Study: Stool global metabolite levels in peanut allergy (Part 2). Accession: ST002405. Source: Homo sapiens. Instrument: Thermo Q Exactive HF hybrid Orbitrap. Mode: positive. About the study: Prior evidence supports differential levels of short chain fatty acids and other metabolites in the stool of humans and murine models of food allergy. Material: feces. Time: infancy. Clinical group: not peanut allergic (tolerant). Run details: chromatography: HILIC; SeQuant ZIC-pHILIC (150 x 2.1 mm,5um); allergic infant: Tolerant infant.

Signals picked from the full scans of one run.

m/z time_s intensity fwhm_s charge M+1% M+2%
86.097 154 9.2e4 24 - - -
234.078 158 2.7e5 58 - - -
139.018 162 1.1e5 6 - - -
417.298 169 1.1e5 15 - - -
338.343 171 1.7e5 21 1 22 -
97.102 171 1.0e5 16 - - -
297.278 171 8.3e4 12 - - -
151.112 171 7.3e4 6 - - -
298.246 172 4.1e5 8 - - -
321.241 172 2.7e5 17 1 27 -
295.264 172 1.3e5 19 - - -
452.320 172 1.2e5 19 - - -
300.200 172 1.1e5 11 - - -
297.280 172 9.6e4 21 - - -
417.303 172 8.6e4 19 - - -
405.288 172 7.9e4 15 - - -
389.347 172 7.0e4 13 - - -
157.123 172 7.0e4 16 - - -
312.254 173 3.9e5 14 1 18 -
318.300 173 2.7e5 17 1 25 -
298.273 173 1.5e5 19 - - -
552.264 173 1.5e5 16 1 31 -
295.262 173 1.3e5 16 - - -
452.324 173 1.1e5 19 - - -
479.376 173 1.1e5 21 - - -
171.139 173 1.0e5 23 - - -
347.247 173 9.7e4 17 - - -
330.302 173 9.5e4 8 - - -
300.198 173 8.3e4 24 - - -
147.117 173 8.1e4 12 - - -
121.101 173 8.0e4 9 - - -
459.345 173 7.1e4 19 - - -
300.252 173 6.9e4 10 - - -
534.345 176 3.5e5 16 1 38 -
534.349 176 3.4e5 14 1 41 -
276.218 176 2.6e5 12 - - -
286.238 176 2.4e5 14 - - -
363.218 176 2.1e5 18 - - -
179.144 176 1.9e5 23 - - -
552.268 176 1.9e5 12 1 25 -
